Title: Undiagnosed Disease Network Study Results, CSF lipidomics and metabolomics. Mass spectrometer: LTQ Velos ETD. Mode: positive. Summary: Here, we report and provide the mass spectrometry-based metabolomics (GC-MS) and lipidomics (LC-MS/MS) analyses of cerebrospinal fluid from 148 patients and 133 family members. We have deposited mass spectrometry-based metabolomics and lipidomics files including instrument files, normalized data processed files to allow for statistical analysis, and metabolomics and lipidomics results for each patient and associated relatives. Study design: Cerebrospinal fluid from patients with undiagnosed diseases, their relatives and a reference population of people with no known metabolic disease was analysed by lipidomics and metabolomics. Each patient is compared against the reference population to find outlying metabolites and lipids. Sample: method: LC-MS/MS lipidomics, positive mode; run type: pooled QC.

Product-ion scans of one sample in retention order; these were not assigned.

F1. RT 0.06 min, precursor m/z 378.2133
97.064 [43.90]
99.044 [100.00]
108.926 [30.37]
113.050 [25.94]
113.059 [57.88]
115.076 [60.03]
123.080 [42.99]
142.099 [51.48]
200.790 [33.03]
244.939 [30.50]
246.168 [29.96]
269.128 [32.55]
298.816 [28.37]
326.909 [28.15]
360.105 [59.73]

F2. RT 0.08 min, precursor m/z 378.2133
97.094 [23.44]
99.078 [17.87]
111.148 [16.89]
113.138 [22.72]
115.094 [11.07]
123.075 [7.26]
125.126 [13.66]
139.089 [10.62]
142.127 [8.10]
143.104 [6.33]
157.063 [20.24]
167.115 [9.96]
215.182 [7.22]
248.225 [11.68]
262.923 [6.38]
286.694 [8.15]
290.303 [7.33]
293.160 [19.90]
297.162 [7.13]
301.217 [10.41]
315.272 [7.79]
318.172 [18.69]
334.310 [8.28]
335.162 [10.02]
336.369 [7.91]
343.268 [20.96]
360.130 [79.01]
361.243 [100.00]

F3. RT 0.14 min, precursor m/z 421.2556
105.110 [68.15]
123.080 [100.00]
164.924 [72.94]
274.939 [69.68]
276.037 [82.22]
301.774 [76.74]
333.200 [79.85]
355.938 [84.74]
361.161 [92.10]
380.775 [64.00]
396.180 [74.37]
403.205 [76.30]
403.239 [77.09]

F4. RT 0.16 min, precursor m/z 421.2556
109.140 [5.53]
123.068 [6.12]
193.112 [4.63]
209.143 [6.20]
231.148 [4.68]
237.188 [5.79]
267.118 [6.51]
273.090 [4.89]
277.114 [8.22]
291.174 [7.57]
307.244 [6.58]
321.272 [6.38]
323.173 [6.56]
333.251 [12.97]
335.115 [6.59]
339.204 [6.23]
343.208 [5.85]
347.286 [4.74]
348.944 [4.99]
359.407 [7.29]
361.099 [38.93]
363.162 [14.92]
364.114 [6.69]
377.240 [9.73]
385.283 [8.15]
386.277 [4.96]
403.261 [100.00]
404.293 [16.95]

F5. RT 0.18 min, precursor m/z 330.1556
125.128 [2.95]
165.113 [4.52]
169.133 [9.63]
184.042 [2.18]
186.131 [16.01]
195.189 [2.96]
202.146 [2.44]
207.185 [9.18]
213.117 [2.37]
216.063 [2.70]
241.160 [3.82]
242.242 [2.94]
245.129 [6.57]
253.207 [17.55]
255.104 [5.53]
256.179 [5.80]
267.108 [5.76]
268.282 [2.33]
270.163 [5.47]
271.070 [3.43]
272.173 [2.84]
272.970 [2.83]
285.013 [7.34]
285.837 [4.12]
287.198 [3.42]
295.164 [9.43]
312.196 [21.78]
313.132 [100.00]

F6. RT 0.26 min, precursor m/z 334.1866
97.053 [45.95]
99.045 [26.46]
101.016 [46.51]
109.097 [20.42]
111.005 [20.14]
113.068 [33.54]
115.083 [28.54]
123.080 [18.91]
125.140 [7.44]
139.054 [10.55]
141.102 [15.64]
149.145 [33.13]
155.070 [16.67]
157.181 [14.61]
167.044 [21.85]
169.025 [29.13]
171.155 [34.03]
187.167 [7.57]
191.204 [7.80]
204.150 [13.75]
229.230 [9.40]
247.250 [6.32]
257.172 [6.53]
271.222 [12.46]
274.307 [6.20]
299.181 [24.99]
316.217 [34.01]
317.162 [100.00]

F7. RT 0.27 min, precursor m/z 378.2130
92.037 [29.61]
93.891 [31.21]
97.065 [68.86]
99.044 [100.00]
111.957 [37.00]
115.076 [54.77]
138.994 [46.94]
141.091 [44.50]
148.111 [33.36]
163.944 [33.41]
197.080 [37.95]
227.148 [40.13]
228.936 [35.36]
266.830 [42.97]
333.992 [43.66]
360.117 [73.71]
360.210 [60.38]

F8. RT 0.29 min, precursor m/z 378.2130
97.100 [13.49]
98.039 [6.44]
99.052 [28.72]
101.085 [17.03]
111.100 [14.02]
113.107 [33.23]
115.145 [21.32]
123.089 [12.72]
125.145 [11.46]
137.080 [14.77]
157.103 [29.42]
167.203 [12.62]
168.958 [6.59]
195.177 [7.28]
241.246 [6.57]
248.222 [21.17]
265.128 [6.88]
293.075 [21.56]
296.915 [7.61]
301.143 [7.30]
313.046 [7.14]
315.251 [14.23]
318.172 [23.93]
325.323 [7.35]
332.801 [11.38]
343.212 [53.29]
360.259 [95.47]
361.260 [100.00]

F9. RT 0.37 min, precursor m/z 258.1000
168.109 [2.51]
173.082 [2.74]
184.203 [2.05]
194.107 [3.52]
212.162 [6.99]
213.168 [4.78]
215.935 [2.27]
222.204 [4.72]
223.224 [11.36]
240.227 [22.41]
241.137 [100.00]

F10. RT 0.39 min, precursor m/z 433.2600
127.066 [20.42]
199.058 [7.61]
211.081 [9.01]
255.111 [7.26]
269.172 [8.13]
271.059 [14.35]
275.264 [17.58]
285.132 [14.35]
289.146 [12.14]
313.305 [16.00]
319.030 [10.82]
320.782 [21.66]
322.327 [7.11]
322.942 [23.94]
327.166 [12.25]
329.065 [10.99]
345.123 [37.57]
347.977 [8.83]
359.186 [9.46]
373.115 [43.08]
374.999 [24.17]
387.102 [23.18]
389.079 [19.82]
391.230 [7.95]
397.057 [22.23]
398.190 [6.91]
415.271 [100.00]
416.257 [93.17]

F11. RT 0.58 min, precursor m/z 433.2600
99.055 [7.06]
109.106 [8.66]
123.113 [7.78]
141.149 [11.06]
208.940 [9.17]
211.004 [7.74]
237.100 [6.87]
243.140 [7.81]
269.145 [6.64]
270.902 [6.60]
275.181 [18.98]
315.059 [11.60]
320.961 [38.10]
322.957 [29.85]
345.210 [17.89]
351.153 [9.09]
359.132 [12.88]
370.237 [7.07]
373.176 [33.61]
375.194 [12.53]
387.247 [9.25]
388.270 [7.79]
389.092 [33.24]
397.440 [13.50]
398.120 [9.53]
405.191 [10.51]
415.173 [79.63]
416.207 [100.00]

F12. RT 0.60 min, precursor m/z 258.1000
170.142 [3.01]
199.046 [5.89]
213.163 [2.75]
223.209 [8.14]
240.098 [11.58]
241.090 [100.00]

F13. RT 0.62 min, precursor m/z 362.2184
95.077 [5.24]
99.013 [14.86]
101.051 [8.28]
111.126 [6.85]
113.115 [7.13]
115.042 [8.75]
123.088 [6.32]
141.039 [4.82]
157.023 [14.72]
169.182 [3.13]
213.096 [3.34]
232.186 [3.16]
243.124 [2.99]
275.200 [5.38]
277.056 [3.69]
285.046 [6.32]
295.211 [3.51]
299.062 [9.20]
302.348 [5.23]
303.065 [2.99]
304.061 [4.47]
304.949 [4.74]
317.296 [4.18]
318.363 [3.57]
326.239 [3.83]
327.119 [20.24]
344.379 [18.15]
345.163 [100.00]

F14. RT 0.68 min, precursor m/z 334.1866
97.124 [45.36]
99.120 [24.05]
101.017 [45.14]
109.042 [24.67]
111.079 [20.64]
113.007 [34.20]
115.088 [24.74]
123.096 [17.14]
127.052 [7.42]
129.039 [8.95]
131.087 [8.36]
141.149 [12.61]
149.072 [26.15]
155.054 [16.05]
157.156 [27.83]
167.176 [35.55]
169.132 [35.60]
171.146 [43.87]
173.014 [7.70]
204.199 [16.44]
249.126 [7.28]
257.039 [11.43]
275.145 [10.66]
289.119 [7.55]
293.058 [7.42]
298.962 [33.98]
316.227 [26.32]
317.194 [100.00]

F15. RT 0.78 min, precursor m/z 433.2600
127.155 [11.15]
141.134 [8.19]
211.093 [10.99]
256.958 [8.11]
275.168 [14.44]
285.081 [8.16]
289.039 [21.42]
303.277 [8.55]
305.150 [10.42]
313.090 [25.66]
315.188 [11.66]
320.942 [23.56]
322.962 [18.09]
329.170 [11.01]
331.122 [9.46]
335.033 [9.58]
345.120 [22.35]
348.153 [8.43]
370.291 [11.17]
373.220 [28.26]
374.255 [8.20]
375.014 [10.59]
387.373 [11.75]
388.341 [9.47]
397.071 [22.92]
398.242 [11.37]
415.139 [96.37]
416.205 [100.00]

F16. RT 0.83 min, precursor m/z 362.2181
97.026 [9.61]
99.085 [11.29]
101.118 [8.36]
111.109 [4.53]
113.004 [9.04]
115.026 [4.55]
143.157 [2.93]
157.033 [12.10]
165.173 [2.98]
183.119 [2.96]
199.158 [2.92]
205.013 [3.17]
215.160 [4.46]
255.132 [3.96]
277.099 [4.16]
285.107 [3.95]
295.255 [5.49]
299.192 [2.84]
302.211 [6.43]
303.081 [3.72]
316.263 [3.31]
317.297 [5.11]
318.177 [3.32]
319.129 [4.54]
327.115 [20.81]
332.129 [3.36]
344.188 [18.68]
345.211 [100.00]

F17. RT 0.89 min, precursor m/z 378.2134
95.085 [37.97]
97.065 [100.00]
99.044 [75.05]
101.060 [47.69]
108.928 [38.36]
121.965 [37.46]
123.080 [54.75]
131.155 [44.29]
141.090 [53.66]
183.205 [37.49]
199.236 [30.81]
360.117 [71.33]

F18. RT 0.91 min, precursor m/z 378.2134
85.093 [5.60]
99.042 [32.59]
101.137 [12.12]
111.072 [14.18]
113.093 [18.15]
115.102 [26.80]
123.142 [11.08]
151.114 [5.41]
157.081 [27.81]
201.124 [4.83]
216.074 [5.54]
243.175 [6.90]
248.193 [15.13]
250.199 [8.87]
292.176 [7.32]
301.001 [8.58]
311.193 [5.54]
318.086 [17.18]
319.159 [5.73]
320.315 [8.09]
332.343 [11.96]
334.200 [11.60]
336.062 [5.16]
342.204 [6.48]
343.171 [23.08]
350.211 [6.76]
360.170 [100.00]
361.151 [88.70]

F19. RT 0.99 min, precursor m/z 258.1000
170.197 [3.92]
184.199 [3.68]
199.161 [5.66]
211.974 [7.02]
213.068 [11.08]
223.183 [8.89]
229.163 [5.72]
240.298 [31.42]
241.139 [100.00]

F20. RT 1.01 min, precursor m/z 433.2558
141.148 [19.23]
208.999 [10.13]
251.229 [6.59]
275.114 [14.04]
289.233 [19.95]
303.118 [10.73]
313.118 [11.87]
319.122 [12.92]
320.990 [37.04]
323.005 [24.74]
327.295 [6.74]
329.264 [7.77]
331.256 [6.34]
343.205 [8.95]
345.090 [16.63]
359.207 [15.17]
371.009 [6.73]
373.138 [25.16]
375.206 [22.18]
387.294 [10.52]
389.272 [15.85]
391.052 [8.47]
397.047 [11.86]
398.285 [11.10]
404.946 [9.00]
415.205 [100.00]
416.189 [75.21]
425.191 [11.75]

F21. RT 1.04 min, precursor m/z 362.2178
99.019 [10.28]
112.981 [6.92]
115.102 [5.19]
123.150 [5.92]
141.134 [2.83]
153.104 [3.49]
157.086 [7.76]
169.024 [3.54]
199.236 [2.72]
232.046 [3.66]
241.098 [2.40]
275.148 [2.42]
281.075 [2.74]
285.140 [2.70]
295.077 [4.26]
300.297 [3.90]
301.193 [3.47]
302.289 [8.03]
303.111 [4.34]
305.068 [3.29]
317.167 [3.80]
319.163 [7.81]
326.321 [3.64]
327.172 [23.23]
333.348 [2.26]
343.409 [2.26]
344.230 [24.29]
345.137 [100.00]

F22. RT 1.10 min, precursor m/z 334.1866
97.044 [36.43]
99.059 [18.43]
101.009 [43.77]
109.142 [25.37]
111.016 [11.54]
113.079 [29.17]
115.111 [27.51]
123.005 [17.74]
125.069 [8.30]
131.085 [12.27]
139.122 [18.40]
140.991 [9.98]
149.088 [22.79]
157.130 [25.51]
167.124 [15.58]
169.037 [25.93]
171.075 [37.99]
187.138 [9.66]
204.164 [8.82]
242.938 [6.62]
257.021 [19.27]
267.222 [8.48]
271.104 [12.49]
274.167 [7.37]
299.071 [24.38]
316.337 [33.84]
317.251 [100.00]
334.183 [19.86]

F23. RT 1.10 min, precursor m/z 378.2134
97.065 [86.10]
99.044 [100.00]
107.065 [34.85]
110.126 [33.46]
111.081 [39.45]
113.060 [74.65]
115.938 [36.28]
121.999 [35.52]
138.994 [41.45]
139.076 [40.44]
141.091 [58.78]
142.100 [57.76]
166.197 [40.90]
229.753 [37.24]
293.023 [38.14]
360.114 [52.15]

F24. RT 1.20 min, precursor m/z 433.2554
123.126 [7.23]
127.119 [10.38]
141.085 [12.18]
208.914 [7.29]
211.170 [7.13]
250.298 [7.00]
263.202 [7.83]
275.259 [20.41]
277.175 [7.55]
289.125 [14.61]
305.214 [10.36]
313.223 [7.55]
320.931 [34.10]
322.923 [25.11]
333.177 [8.66]
335.107 [10.92]
345.170 [33.29]
356.270 [8.55]
359.255 [14.07]
361.029 [10.94]
371.208 [14.82]
373.102 [47.90]
375.152 [22.51]
387.238 [9.20]
389.149 [14.69]
397.160 [11.18]
415.290 [100.00]
416.254 [99.57]

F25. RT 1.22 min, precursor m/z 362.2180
95.087 [3.92]
97.105 [9.96]
99.080 [19.70]
101.077 [4.78]
111.099 [8.05]
113.037 [13.95]
115.129 [4.83]
123.152 [11.30]
153.015 [3.64]
157.134 [11.86]
171.101 [3.86]
215.127 [4.39]
232.033 [6.09]
243.217 [4.22]
263.104 [3.99]
275.154 [3.30]
277.155 [7.32]
285.201 [4.41]
295.006 [4.44]
299.173 [4.90]
301.223 [6.41]
302.101 [9.50]
303.022 [7.06]
305.130 [5.26]
318.936 [10.01]
327.213 [21.96]
344.212 [31.93]
345.131 [100.00]

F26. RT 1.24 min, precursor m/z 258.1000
113.136 [4.01]
137.091 [2.13]
199.141 [3.45]
212.100 [4.14]
213.153 [6.60]
223.115 [7.63]
239.184 [2.25]
240.199 [19.49]
241.092 [100.00]

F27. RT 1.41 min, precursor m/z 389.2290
123.090 [4.43]
191.034 [4.12]
219.143 [3.93]
233.177 [4.43]
255.113 [11.24]
267.284 [4.99]
269.106 [8.51]
287.143 [8.01]
291.060 [5.63]
301.151 [12.99]
307.133 [7.24]
319.008 [4.36]
326.234 [5.14]
327.288 [7.04]
329.182 [34.96]
331.170 [16.24]
333.267 [6.07]
341.098 [4.00]
343.192 [7.15]
345.198 [13.15]
347.274 [5.11]
354.259 [7.62]
357.058 [6.06]
359.969 [4.53]
361.422 [4.73]
371.223 [100.00]
372.181 [73.58]
373.164 [7.59]

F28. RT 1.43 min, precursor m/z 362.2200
97.122 [11.33]
101.126 [4.54]
111.116 [5.83]
113.145 [8.44]
115.125 [4.21]
123.103 [6.60]
127.111 [2.69]
137.154 [3.56]
153.070 [3.48]
157.027 [12.88]
169.147 [3.87]
181.151 [6.25]
183.161 [3.33]
197.072 [2.88]
232.251 [3.39]
235.142 [3.53]
277.142 [3.51]
285.227 [6.39]
298.992 [6.09]
302.122 [9.06]
303.137 [4.48]
303.920 [4.00]
317.298 [4.39]
319.137 [10.38]
326.206 [2.71]
327.261 [16.41]
344.176 [20.79]
345.142 [100.00]

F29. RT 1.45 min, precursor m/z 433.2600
99.109 [12.07]
127.137 [17.60]
141.178 [16.17]
212.088 [8.60]
285.147 [8.24]
289.202 [10.96]
293.236 [9.79]
301.134 [11.46]
303.207 [10.40]
320.973 [40.51]
322.954 [16.84]
329.253 [16.54]
331.365 [13.03]
345.147 [11.56]
351.227 [11.12]
359.154 [18.51]
371.119 [9.45]
373.154 [51.52]
373.992 [10.98]
375.225 [26.17]
387.216 [22.44]
389.132 [22.09]
392.155 [8.53]
397.356 [16.93]
398.292 [14.99]
415.306 [100.00]
416.211 [92.41]
417.124 [9.25]

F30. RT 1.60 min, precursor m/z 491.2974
108.038 [37.84]
109.052 [42.22]
119.950 [44.44]
148.870 [43.84]
197.081 [62.23]
211.096 [61.54]
233.083 [47.17]
255.119 [49.68]
269.141 [90.96]
371.163 [100.00]
454.434 [40.94]
467.301 [46.85]

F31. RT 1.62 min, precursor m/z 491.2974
196.996 [6.42]
277.212 [6.56]
279.250 [8.94]
285.087 [8.76]
345.280 [6.56]
359.240 [7.41]
361.296 [14.88]
371.232 [8.74]
389.312 [10.46]
390.882 [7.96]
393.152 [8.19]
401.197 [9.81]
403.253 [13.33]
404.440 [7.14]
407.100 [7.16]
409.087 [9.55]
417.293 [7.52]
417.934 [7.64]
429.083 [7.63]
431.211 [45.26]
432.193 [12.59]
433.147 [38.80]
434.404 [6.51]
447.148 [17.61]
455.069 [13.33]
456.348 [16.82]
473.279 [100.00]
474.311 [48.59]

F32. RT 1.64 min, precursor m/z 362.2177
99.131 [12.68]
109.040 [4.34]
111.113 [4.70]
113.084 [9.06]
127.123 [2.99]
132.987 [3.10]
137.119 [3.12]
141.090 [2.98]
187.201 [3.38]
213.125 [2.90]
232.209 [4.53]
245.243 [3.01]
249.079 [3.50]
269.234 [4.17]
275.118 [4.99]
281.221 [4.32]
285.246 [9.08]
299.136 [7.39]
302.137 [12.98]
303.044 [8.86]
304.152 [3.71]
304.930 [5.04]
317.073 [3.39]
318.267 [2.93]
319.102 [4.17]
327.189 [14.28]
344.292 [32.52]
345.224 [100.00]

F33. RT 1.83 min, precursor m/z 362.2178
95.124 [2.78]
97.104 [8.80]
99.136 [9.05]
109.126 [2.83]
111.135 [2.64]
112.977 [11.72]
123.152 [3.58]
141.094 [5.37]
157.115 [8.10]
179.050 [3.47]
219.145 [2.58]
242.974 [4.31]
271.079 [2.63]
277.083 [3.98]
285.110 [6.96]
295.177 [2.66]
299.092 [5.19]
302.060 [7.49]
303.105 [5.63]
304.201 [4.26]
317.148 [5.18]
318.163 [2.65]
319.145 [4.16]
326.267 [5.24]
327.213 [18.16]
343.101 [2.84]
344.248 [15.05]
345.164 [100.00]

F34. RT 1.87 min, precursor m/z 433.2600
149.108 [5.31]
187.222 [4.88]
196.143 [5.19]
197.190 [6.38]
211.207 [6.82]
275.159 [13.34]
285.280 [7.21]
289.298 [10.51]
299.191 [8.13]
313.143 [9.23]
320.850 [35.25]
322.970 [16.85]
329.211 [5.69]
335.029 [6.69]
345.179 [12.62]
349.024 [8.10]
359.276 [6.46]
371.201 [5.85]
373.227 [43.43]
374.180 [5.78]
375.194 [24.16]
387.226 [9.21]
389.129 [12.73]
391.093 [7.42]
397.333 [14.42]
398.239 [12.36]
415.221 [100.00]
416.332 [64.45]

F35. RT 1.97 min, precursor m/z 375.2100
123.091 [11.15]
169.080 [6.70]
209.046 [5.70]
242.968 [6.00]
244.026 [6.07]
249.242 [6.45]
255.089 [9.02]
271.267 [5.98]
273.142 [7.53]
279.248 [6.18]
287.120 [5.80]
289.225 [5.64]
291.227 [8.08]
297.189 [5.91]
299.249 [13.88]
305.136 [6.94]
313.192 [7.09]
315.025 [50.44]
315.785 [12.60]
317.003 [31.52]
319.094 [13.33]
329.294 [12.90]
331.092 [16.77]
339.263 [18.77]
340.322 [8.63]
347.193 [6.11]
357.219 [100.00]
358.164 [66.89]

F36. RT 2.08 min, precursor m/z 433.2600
127.034 [5.71]
141.127 [9.59]
148.995 [7.37]
208.966 [7.62]
225.097 [5.60]
271.123 [5.66]
275.266 [5.45]
289.194 [12.43]
303.286 [7.28]
313.280 [9.54]
318.943 [14.77]
320.847 [41.71]
322.968 [27.88]
333.177 [9.92]
335.148 [14.34]
345.167 [22.56]
359.169 [8.50]
371.120 [8.70]
373.088 [29.07]
375.234 [11.36]
387.344 [7.29]
389.062 [23.67]
391.229 [5.76]
397.180 [13.38]
398.277 [9.06]
401.257 [7.64]
415.169 [100.00]
416.241 [68.25]

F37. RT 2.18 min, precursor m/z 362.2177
97.092 [5.30]
99.034 [10.08]
101.099 [5.76]
111.049 [3.62]
113.026 [10.94]
115.025 [4.18]
123.134 [3.71]
125.145 [3.39]
139.057 [3.71]
141.083 [4.17]
157.066 [8.51]
169.061 [4.29]
221.132 [9.93]
245.119 [3.28]
265.156 [8.33]
285.213 [5.39]
299.101 [9.03]
302.148 [8.01]
303.085 [6.79]
309.081 [3.47]
319.150 [5.11]
326.326 [4.62]
327.244 [19.09]
344.233 [30.64]
345.163 [100.00]
352.909 [8.16]
353.663 [5.89]
354.276 [6.31]

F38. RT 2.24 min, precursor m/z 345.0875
159.152 [2.17]
183.187 [2.24]
213.149 [2.15]
225.064 [3.53]
227.164 [2.67]
231.097 [2.39]
247.238 [2.82]
249.143 [2.31]
254.201 [2.16]
255.255 [4.05]
257.164 [4.20]
269.119 [3.72]
271.239 [3.40]
281.120 [2.88]
285.175 [6.06]
287.264 [2.42]
296.089 [3.33]
299.195 [9.85]
301.186 [5.53]
302.239 [7.37]
303.248 [5.55]
309.319 [6.50]
313.238 [12.80]
317.199 [5.63]
327.111 [79.41]
328.192 [100.00]
336.777 [2.70]

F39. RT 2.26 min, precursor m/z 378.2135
97.120 [5.78]
99.103 [6.42]
115.079 [6.26]
123.050 [5.90]
183.180 [5.01]
192.896 [6.74]
196.122 [5.94]
197.170 [9.26]
229.897 [4.90]
236.884 [7.85]
247.080 [8.27]
248.234 [6.18]
315.211 [8.40]
318.333 [9.18]
331.678 [4.40]
332.379 [5.75]
333.153 [5.63]
334.096 [7.89]
335.198 [4.43]
342.262 [5.94]
343.162 [16.60]
346.299 [10.77]
354.941 [10.66]
355.994 [5.77]
359.265 [4.42]
360.269 [68.59]
361.129 [65.32]
369.445 [100.00]

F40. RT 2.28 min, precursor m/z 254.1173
58.968 [100.00]
144.080 [4.14]
147.180 [2.05]
178.162 [6.05]
180.102 [4.52]
182.146 [2.80]
194.080 [13.50]
195.150 [5.28]
196.080 [3.32]
204.089 [2.16]
208.139 [12.71]
209.126 [3.00]
211.190 [6.68]
212.201 [3.26]
218.163 [3.81]
219.163 [3.90]
222.064 [7.36]
226.060 [3.45]
236.138 [62.60]
237.219 [11.53]

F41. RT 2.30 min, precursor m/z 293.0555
197.031 [38.62]
215.038 [92.97]
242.992 [13.22]
261.007 [100.00]
274.988 [59.86]

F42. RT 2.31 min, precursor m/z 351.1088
160.043 [17.29]
163.182 [8.05]
183.224 [9.55]
191.205 [13.48]
209.185 [7.98]
211.222 [16.11]
213.249 [9.27]
218.182 [34.38]
219.189 [9.06]
229.152 [7.71]
249.200 [10.84]
255.268 [6.70]
261.156 [19.15]
267.172 [8.84]
274.334 [7.28]
279.148 [13.89]
289.173 [6.97]
291.213 [11.72]
293.094 [80.42]
304.355 [13.68]
308.321 [25.42]
309.152 [19.37]
315.256 [16.21]
316.368 [16.37]
319.240 [26.34]
331.371 [7.18]
333.254 [100.00]
334.145 [8.59]

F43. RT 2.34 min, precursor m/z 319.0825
97.050 [4.50]
133.052 [12.77]
154.086 [5.23]
157.023 [14.70]
163.168 [4.86]
168.977 [6.84]
199.011 [10.68]
222.268 [7.73]
223.073 [14.70]
233.136 [4.56]
241.195 [4.32]
243.277 [24.65]
256.149 [11.14]
257.884 [6.93]
259.020 [12.84]
260.328 [6.44]
265.286 [14.10]
273.288 [7.87]
274.213 [7.36]
276.180 [5.40]
277.100 [15.15]
283.279 [9.86]
287.037 [18.37]
296.286 [6.17]
300.352 [13.57]
301.089 [53.32]
302.139 [100.00]
310.073 [5.44]

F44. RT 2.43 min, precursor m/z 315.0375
136.055 [8.27]
187.234 [2.93]
219.064 [5.03]
269.327 [2.41]
283.016 [100.00]
287.267 [8.33]
296.110 [6.72]
297.223 [15.53]
298.129 [3.88]

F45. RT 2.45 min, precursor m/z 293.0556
197.029 [35.57]
215.037 [93.85]
243.014 [13.64]
260.990 [100.00]
274.998 [54.69]

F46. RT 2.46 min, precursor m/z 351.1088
134.126 [8.34]
137.025 [7.83]
162.191 [12.30]
164.952 [11.94]
171.172 [35.22]
181.023 [8.41]
192.192 [13.33]
193.176 [22.16]
207.202 [8.68]
210.167 [33.26]
211.215 [19.21]
218.190 [20.72]
219.124 [10.30]
221.097 [8.51]
232.111 [10.54]
237.102 [51.28]
238.142 [24.40]
249.194 [15.87]
251.249 [11.15]
279.232 [9.52]
287.276 [13.98]
289.298 [7.82]
291.172 [29.21]
293.164 [39.28]
303.285 [9.03]
308.286 [30.15]
333.104 [100.00]
333.941 [11.57]

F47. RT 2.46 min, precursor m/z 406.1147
113.988 [100.00]
265.131 [3.18]
293.063 [16.81]
345.250 [2.64]
346.320 [3.12]
373.161 [13.42]
374.193 [10.27]
388.283 [2.56]
389.210 [5.40]
392.869 [2.26]
394.171 [2.13]
398.252 [5.90]

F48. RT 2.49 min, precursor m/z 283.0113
89.127 [55.13]
133.029 [72.94]
151.118 [3.32]
177.042 [100.00]
195.129 [13.18]
221.270 [12.65]
239.179 [5.15]
265.232 [17.86]

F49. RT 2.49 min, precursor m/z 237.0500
108.058 [100.00]
119.009 [6.41]
205.092 [23.69]
219.000 [20.76]
220.128 [3.91]

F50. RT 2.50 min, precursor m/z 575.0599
282.977 [97.02]
315.048 [100.00]
411.199 [2.67]
493.079 [9.06]
515.214 [2.00]
543.080 [2.34]
557.445 [2.92]
566.954 [2.33]

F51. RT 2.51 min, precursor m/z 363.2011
104.991 [3.00]
128.953 [4.84]
163.113 [3.92]
184.023 [2.07]
193.095 [5.40]
199.104 [2.79]
215.077 [20.62]
234.825 [2.25]
253.997 [2.26]
267.064 [2.37]
331.150 [3.04]
345.208 [4.20]
363.198 [100.00]
